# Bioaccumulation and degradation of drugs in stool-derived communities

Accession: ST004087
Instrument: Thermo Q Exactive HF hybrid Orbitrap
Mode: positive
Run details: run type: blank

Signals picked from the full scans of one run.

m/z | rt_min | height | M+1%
355.827 | 2.23 | 1.0e5 | -
310.806 | 2.23 | 9.2e4 | -
312.803 | 2.23 | 7.8e4 | -
365.806 | 2.23 | 7.7e4 | -
214.070 | 2.23 | 6.7e4 | -
270.933 | 2.23 | 6.5e4 | -
225.959 | 2.23 | 4.6e4 | -
79.990 | 2.23 | 4.5e4 | -
96.922 | 2.23 | 4.3e4 | -
207.159 | 2.23 | 3.9e4 | -
183.102 | 2.23 | 3.8e4 | -
244.191 | 2.23 | 3.6e4 | -
432.238 | 2.23 | 3.3e4 | -
249.206 | 2.23 | 3.3e4 | -
142.948 | 2.23 | 2.7e4 | -
189.888 | 2.24 | 1.4e5 | -
360.829 | 2.24 | 1.0e5 | -
229.907 | 2.24 | 8.6e4 | -
362.827 | 2.24 | 7.4e4 | -
228.232 | 2.24 | 6.0e4 | -
240.123 | 2.24 | 5.8e4 | -
153.066 | 2.24 | 5.3e4 | -
198.134 | 2.24 | 4.4e4 | -
159.113 | 2.24 | 4.0e4 | -
385.245 | 2.24 | 4.0e4 | -
214.101 | 2.25 | 1.8e5 | -
196.180 | 2.25 | 1.3e5 | -
358.785 | 2.25 | 7.4e4 | -
174.957 | 2.25 | 7.2e4 | -
360.782 | 2.25 | 6.0e4 | -
132.093 | 2.25 | 4.9e4 | -
196.155 | 2.25 | 4.6e4 | -
154.123 | 2.25 | 4.3e4 | -
215.139 | 2.25 | 3.7e4 | -
130.065 | 2.25 | 3.4e4 | -
60.064 | 2.25 | 8.3e5 | -
199.105 | 2.25 | 4.3e5 | -
139.073 | 2.25 | 1.0e5 | -
300.826 | 2.25 | 7.9e4 | -
198.196 | 2.25 | 6.1e4 | -
209.092 | 2.25 | 5.2e4 | -
181.097 | 2.25 | 4.3e4 | -
566.570 | 2.25 | 3.9e4 | -
176.953 | 2.25 | 3.7e4 | -
318.887 | 2.26 | 4.0e5 | 10
132.108 | 2.26 | 1.0e5 | -
214.030 | 2.26 | 1.0e5 | -
201.135 | 2.26 | 7.1e4 | -
196.187 | 2.26 | 5.8e4 | -
178.036 | 2.26 | 5.1e4 | -
312.854 | 2.26 | 4.5e4 | -
195.402 | 2.26 | 4.2e4 | -
104.071 | 2.27 | 6.6e5 | -
254.161 | 2.27 | 3.9e5 | 15
198.177 | 2.27 | 1.9e5 | -
197.167 | 2.27 | 5.9e4 | -
316.891 | 2.27 | 5.8e4 | -
335.819 | 2.27 | 5.0e4 | -
168.123 | 2.27 | 4.6e4 | -
174.113 | 2.27 | 4.5e4 | -
295.871 | 2.27 | 4.4e4 | -
239.149 | 2.27 | 4.3e4 | -
156.113 | 2.27 | 3.9e4 | -
287.889 | 2.27 | 2.7e5 | -
214.074 | 2.27 | 1.0e5 | -
277.860 | 2.27 | 6.0e4 | -
142.962 | 2.27 | 5.7e4 | -
163.096 | 2.27 | 3.6e4 | -
151.087 | 2.27 | 3.3e4 | -
396.903 | 2.27 | 3.0e4 | -
77.039 | 2.28 | 1.5e5 | -
142.004 | 2.28 | 7.2e4 | -
100.087 | 2.28 | 6.5e4 | -
206.067 | 2.28 | 4.5e4 | -
117.139 | 2.28 | 4.0e4 | -
228.134 | 2.28 | 3.8e4 | -
406.329 | 2.28 | 3.5e4 | -
145.107 | 2.28 | 3.5e4 | -
131.974 | 2.28 | 3.3e4 | -
214.080 | 2.29 | 2.2e5 | -
305.074 | 2.29 | 2.1e5 | -
205.097 | 2.29 | 1.4e5 | -
164.123 | 2.29 | 1.1e5 | -
132.131 | 2.29 | 7.3e4 | -
174.055 | 2.29 | 5.5e4 | -
188.071 | 2.29 | 5.3e4 | -
117.091 | 2.29 | 5.1e4 | -
97.065 | 2.29 | 4.6e4 | -
299.018 | 2.29 | 4.6e4 | -
235.154 | 2.29 | 4.6e4 | -
188.107 | 2.29 | 4.1e4 | -
198.236 | 2.29 | 4.1e4 | -
105.034 | 2.29 | 3.6e4 | -
142.997 | 2.29 | 3.0e4 | -
300.025 | 2.29 | 5.2e5 | 15
332.035 | 2.29 | 2.8e5 | -
473.169 | 2.29 | 2.6e5 | -
451.005 | 2.29 | 2.5e5 | -
509.146 | 2.29 | 1.6e5 | -
135.097 | 2.29 | 1.6e5 | -
150.085 | 2.29 | 1.6e5 | -
322.007 | 2.29 | 1.6e5 | -
254.093 | 2.29 | 1.4e5 | -
362.025 | 2.29 | 1.4e5 | -
440.976 | 2.29 | 1.1e5 | -
211.126 | 2.29 | 1.1e5 | -
309.047 | 2.29 | 8.7e4 | -
308.058 | 2.29 | 8.7e4 | -
148.106 | 2.29 | 7.9e4 | -
214.105 | 2.29 | 7.5e4 | -
163.117 | 2.29 | 7.0e4 | -
151.091 | 2.29 | 6.5e4 | -
136.106 | 2.29 | 6.1e4 | -
142.991 | 2.29 | 4.0e4 | -
131.082 | 2.29 | 3.8e4 | -
82.066 | 2.29 | 3.0e4 | -
112.112 | 2.30 | 1.5e5 | -
89.108 | 2.30 | 1.2e5 | -
337.981 | 2.30 | 4.9e4 | -
221.154 | 2.30 | 4.1e4 | -
73.077 | 2.30 | 3.9e4 | -
304.248 | 2.30 | 3.2e4 | -
129.139 | 2.31 | 2.3e5 | -
169.105 | 2.31 | 2.3e5 | -
213.118 | 2.31 | 1.7e5 | -
140.107 | 2.31 | 4.9e4 | -
109.102 | 2.31 | 4.3e4 | -
132.111 | 2.31 | 3.8e4 | -
175.108 | 2.31 | 3.2e4 | -
355.876 | 2.31 | 1.1e5 | -
214.110 | 2.31 | 8.4e4 | -
142.098 | 2.31 | 4.1e4 | -
87.092 | 2.31 | 3.7e4 | -
328.915 | 2.32 | 4.2e5 | -
330.916 | 2.32 | 9.2e4 | -
132.075 | 2.32 | 8.2e4 | -
96.922 | 2.32 | 5.6e4 | -
213.160 | 2.32 | 5.6e4 | -
196.223 | 2.32 | 4.6e4 | -
184.133 | 2.32 | 4.4e4 | -
157.134 | 2.32 | 4.3e4 | -
231.122 | 2.32 | 4.2e4 | -
249.206 | 2.32 | 3.6e4 | -
201.135 | 2.32 | 3.3e4 | -
199.975 | 2.33 | 1.3e5 | -
213.207 | 2.33 | 1.1e5 | -
196.097 | 2.33 | 7.3e4 | -
199.917 | 2.33 | 6.9e4 | -
327.919 | 2.33 | 5.1e4 | -
132.092 | 2.33 | 4.9e4 | -
79.990 | 2.33 | 4.8e4 | -
176.953 | 2.33 | 4.2e4 | -
335.819 | 2.33 | 4.2e4 | -
232.027 | 2.33 | 4.0e4 | -
319.889 | 2.33 | 4.0e4 | -
226.155 | 2.34 | 1.4e5 | -
163.129 | 2.34 | 6.3e4 | -
147.636 | 2.34 | 5.5e4 | -
284.484 | 2.34 | 5.1e4 | -
177.149 | 2.34 | 3.9e4 | -
273.053 | 2.34 | 3.8e4 | -
253.180 | 2.34 | 3.5e4 | -
385.351 | 2.34 | 3.3e4 | -
121.069 | 2.34 | 3.3e4 | -
395.796 | 2.34 | 2.7e4 | -
60.045 | 2.34 | 7.1e5 | -
305.899 | 2.34 | 1.3e5 | -
204.226 | 2.34 | 1.0e5 | -
223.108 | 2.34 | 9.0e4 | -
314.850 | 2.34 | 6.4e4 | -
191.082 | 2.34 | 3.7e4 | -
152.054 | 2.34 | 3.6e4 | -
227.086 | 2.35 | 8.4e5 | -
390.704 | 2.35 | 2.3e5 | 40
205.104 | 2.35 | 2.1e5 | -
234.957 | 2.35 | 1.7e5 | -
243.060 | 2.35 | 1.3e5 | -
426.223 | 2.35 | 9.7e4 | -
345.848 | 2.35 | 9.5e4 | -
145.072 | 2.35 | 8.8e4 | -
174.957 | 2.35 | 8.4e4 | -
214.070 | 2.35 | 6.5e4 | -
329.918 | 2.35 | 5.9e4 | -
171.959 | 2.35 | 5.9e4 | -
229.907 | 2.35 | 5.5e4 | -
329.096 | 2.35 | 4.7e4 | -
196.153 | 2.35 | 4.6e4 | -
211.108 | 2.35 | 4.2e4 | -
213.113 | 2.35 | 3.8e4 | -
126.091 | 2.35 | 3.7e4 | -
184.933 | 2.35 | 3.4e4 | -
160.097 | 2.35 | 2.9e4 | -
106.087 | 2.36 | 2.5e5 | -
128.057 | 2.36 | 1.6e5 | -
170.961 | 2.36 | 8.5e4 | -
131.090 | 2.36 | 5.3e4 | -
260.805 | 2.36 | 5.3e4 | -
173.960 | 2.36 | 4.4e4 | -
228.069 | 2.36 | 3.9e4 | -
188.979 | 2.36 | 3.8e4 | -
86.082 | 2.36 | 3.3e4 | -
130.098 | 2.36 | 3.3e4 | -
203.223 | 2.36 | 8.7e5 | -
229.155 | 2.36 | 1.7e5 | -
289.889 | 2.36 | 5.1e4 | -
197.167 | 2.36 | 4.9e4 | -
133.927 | 2.36 | 4.6e4 | -
152.128 | 2.36 | 4.4e4 | -
76.076 | 2.36 | 3.9e4 | -
61.048 | 2.36 | 3.1e4 | -
181.097 | 2.36 | 2.7e4 | -
85.029 | 2.37 | 8.2e4 | -
302.916 | 2.37 | 6.6e4 | -
112.040 | 2.37 | 5.4e4 | -
293.119 | 2.37 | 4.8e4 | -
123.081 | 2.37 | 3.9e4 | -
133.108 | 2.37 | 3.0e4 | -
206.136 | 2.38 | 3.6e5 | -
214.030 | 2.38 | 1.1e5 | -
208.139 | 2.38 | 6.2e4 | -
154.061 | 2.38 | 5.8e4 | -
160.023 | 2.38 | 4.5e4 | -
236.957 | 2.38 | 3.5e4 | -
239.149 | 2.38 | 2.7e4 | -
246.862 | 2.38 | 2.7e4 | -
242.118 | 2.38 | 2.6e5 | -
115.076 | 2.38 | 5.5e4 | -
251.889 | 2.38 | 4.4e4 | -
304.916 | 2.38 | 4.4e4 | -
114.128 | 2.38 | 4.2e4 | -
171.113 | 2.38 | 3.9e4 | -
307.900 | 2.38 | 3.7e4 | -
174.055 | 2.38 | 3.6e4 | -
243.134 | 2.38 | 3.5e4 | -
303.148 | 2.38 | 3.4e4 | -
195.113 | 2.38 | 3.2e4 | -
175.087 | 2.38 | 2.9e4 | -
154.086 | 2.38 | 2.8e4 | -
149.117 | 2.39 | 4.6e4 | -
303.948 | 2.39 | 3.8e4 | -
115.087 | 2.40 | 4.2e5 | 8
299.913 | 2.40 | 7.1e4 | -
326.920 | 2.40 | 6.7e4 | -
332.893 | 2.40 | 6.0e4 | -
209.092 | 2.40 | 4.9e4 | -
201.976 | 2.40 | 4.1e4 | -
142.959 | 2.40 | 3.5e4 | -
294.863 | 2.40 | 3.4e4 | -
159.149 | 2.40 | 3.4e4 | -
310.222 | 2.40 | 2.7e4 | -
196.161 | 2.41 | 1.1e5 | -
120.091 | 2.41 | 6.7e4 | -
168.123 | 2.41 | 4.9e4 | -
209.102 | 2.41 | 4.2e4 | -
414.841 | 2.41 | 4.1e4 | -
145.986 | 2.41 | 3.7e4 | -
201.991 | 2.41 | 1.5e5 | -
62.061 | 2.41 | 1.4e5 | -
160.964 | 2.41 | 6.0e4 | -
230.085 | 2.41 | 5.9e4 | -
235.154 | 2.41 | 5.5e4 | -
188.128 | 2.41 | 5.3e4 | -
228.146 | 2.41 | 4.8e4 | -
212.092 | 2.41 | 4.5e4 | -
157.134 | 2.41 | 4.3e4 | -
236.113 | 2.41 | 4.0e4 | -
119.086 | 2.41 | 3.4e4 | -
127.074 | 2.41 | 2.7e4 | -
139.050 | 2.42 | 1.2e5 | -
470.812 | 2.42 | 9.9e4 | -
119.112 | 2.42 | 9.3e4 | -
494.812 | 2.42 | 7.0e4 | -
280.163 | 2.42 | 5.9e4 | -
240.123 | 2.42 | 5.2e4 | -
261.917 | 2.42 | 4.8e4 | -
83.086 | 2.42 | 4.3e4 | -
170.097 | 2.42 | 4.1e4 | -
282.911 | 2.42 | 4.0e4 | -
98.985 | 2.42 | 3.9e4 | -
155.107 | 2.42 | 3.8e4 | -
87.056 | 2.42 | 2.9e4 | -
271.137 | 2.43 | 1.1e5 | -
133.061 | 2.43 | 4.7e4 | -
228.134 | 2.43 | 3.4e4 | -
87.064 | 2.43 | 3.8e4 | -
175.119 | 2.44 | 5.4e5 | -
253.055 | 2.44 | 5.2e5 | -
140.076 | 2.44 | 5.1e5 | -
369.129 | 2.44 | 4.4e5 | -
153.077 | 2.44 | 3.8e5 | -
107.087 | 2.44 | 3.3e5 | -
159.108 | 2.44 | 2.9e5 | -
248.005 | 2.44 | 2.6e5 | -
111.097 | 2.44 | 2.2e5 | -
156.077 | 2.44 | 1.7e5 | -
60.075 | 2.44 | 1.6e5 | -
398.985 | 2.44 | 1.6e5 | -
269.987 | 2.44 | 1.5e5 | -
159.098 | 2.44 | 1.5e5 | -
368.122 | 2.44 | 1.4e5 | -
89.035 | 2.44 | 1.3e5 | -
132.096 | 2.44 | 1.2e5 | -
152.071 | 2.44 | 1.2e5 | -
114.099 | 2.44 | 1.2e5 | -
250.001 | 2.44 | 1.1e5 | -
154.083 | 2.44 | 1.0e5 | -
156.096 | 2.44 | 9.8e4 | -
136.051 | 2.44 | 6.9e4 | -
174.087 | 2.44 | 6.3e4 | -
226.012 | 2.44 | 5.5e4 | -
282.016 | 2.44 | 5.0e4 | -
325.013 | 2.44 | 4.9e4 | -
81.045 | 2.44 | 4.4e4 | -
242.284 | 2.44 | 4.1e4 | -
249.135 | 2.44 | 3.6e4 | -
142.050 | 2.44 | 3.1e4 | -
165.113 | 2.44 | 3.1e4 | -
258.033 | 2.45 | 7.8e5 | 6
280.015 | 2.45 | 3.6e5 | -
202.073 | 2.45 | 2.4e5 | -
257.026 | 2.45 | 2.0e5 | -
391.111 | 2.45 | 1.9e5 | -
231.170 | 2.45 | 1.9e5 | -
310.005 | 2.45 | 1.3e5 | -
189.123 | 2.45 | 1.1e5 | -
331.987 | 2.45 | 9.0e4 | -
393.111 | 2.45 | 6.9e4 | -
400.985 | 2.45 | 5.9e4 | -
134.109 | 2.45 | 5.5e4 | -
174.113 | 2.45 | 4.6e4 | -
158.962 | 2.45 | 4.6e4 | -
123.092 | 2.45 | 4.3e4 | -
158.985 | 2.45 | 4.1e4 | -
125.986 | 2.46 | 7.7e4 | -
217.155 | 2.46 | 4.8e4 | -
199.144 | 2.46 | 4.7e4 | -
225.098 | 2.46 | 4.3e4 | -
196.187 | 2.46 | 3.8e4 | -
221.138 | 2.46 | 3.5e4 | -
74.061 | 2.46 | 4.6e5 | -
122.081 | 2.46 | 2.0e5 | -
138.055 | 2.46 | 7.3e4 | -
151.087 | 2.46 | 4.4e4 | -
199.988 | 2.46 | 4.3e4 | -
212.103 | 2.46 | 4.2e4 | -
245.186 | 2.46 | 4.1e4 | -
295.989 | 2.46 | 3.9e4 | -
268.104 | 2.47 | 1.3e5 | -
132.073 | 2.47 | 8.0e4 | -
118.063 | 2.47 | 7.6e4 | -
176.139 | 2.47 | 6.9e4 | -
146.093 | 2.48 | 1.2e5 | -
254.949 | 2.48 | 9.4e4 | -
165.095 | 2.48 | 5.7e4 | -
149.111 | 2.48 | 5.4e4 | -
511.839 | 2.48 | 5.3e4 | -
185.129 | 2.48 | 4.9e4 | -
132.092 | 2.48 | 4.7e4 | -
142.962 | 2.48 | 3.8e4 | -
174.128 | 2.48 | 3.3e4 | -
253.965 | 2.48 | 1.8e5 | -
92.071 | 2.48 | 1.2e5 | -
277.965 | 2.48 | 9.6e4 | -
203.139 | 2.48 | 9.1e4 | -
261.918 | 2.48 | 7.9e4 | -
133.061 | 2.48 | 4.1e4 | -
281.910 | 2.48 | 3.6e4 | -
190.979 | 2.48 | 3.0e4 | -
236.939 | 2.49 | 2.2e5 | -
105.070 | 2.49 | 1.4e5 | -
160.986 | 2.49 | 1.2e5 | -
168.920 | 2.49 | 7.6e4 | -
303.884 | 2.49 | 6.4e4 | -
186.956 | 2.49 | 6.0e4 | -
162.981 | 2.49 | 5.2e4 | -
263.900 | 2.50 | 1.6e5 | -
381.870 | 2.50 | 1.5e5 | 31
212.939 | 2.50 | 1.4e5 | -
167.013 | 2.50 | 9.4e4 | -
119.084 | 2.50 | 5.3e4 | -
118.095 | 2.50 | 3.8e4 | -
191.082 | 2.50 | 3.4e4 | -
112.087 | 2.50 | 3.3e4 | -
304.926 | 2.50 | 1.4e5 | -
487.838 | 2.50 | 1.0e5 | -
118.082 | 2.50 | 1.0e5 | -
280.926 | 2.50 | 7.4e4 | -
215.139 | 2.50 | 6.8e4 | -
230.949 | 2.50 | 6.3e4 | -
115.050 | 2.50 | 4.7e4 | -
187.946 | 2.50 | 4.4e4 | -
90.977 | 2.51 | 6.1e5 | -
194.118 | 2.51 | 3.5e5 | -
89.071 | 2.51 | 1.2e5 | -
132.110 | 2.51 | 9.4e4 | -
196.183 | 2.51 | 8.0e4 | -
118.083 | 2.51 | 7.7e4 | -
248.043 | 2.52 | 4.0e5 | -
125.130 | 2.52 | 3.2e5 | -
142.948 | 2.52 | 2.9e5 | -
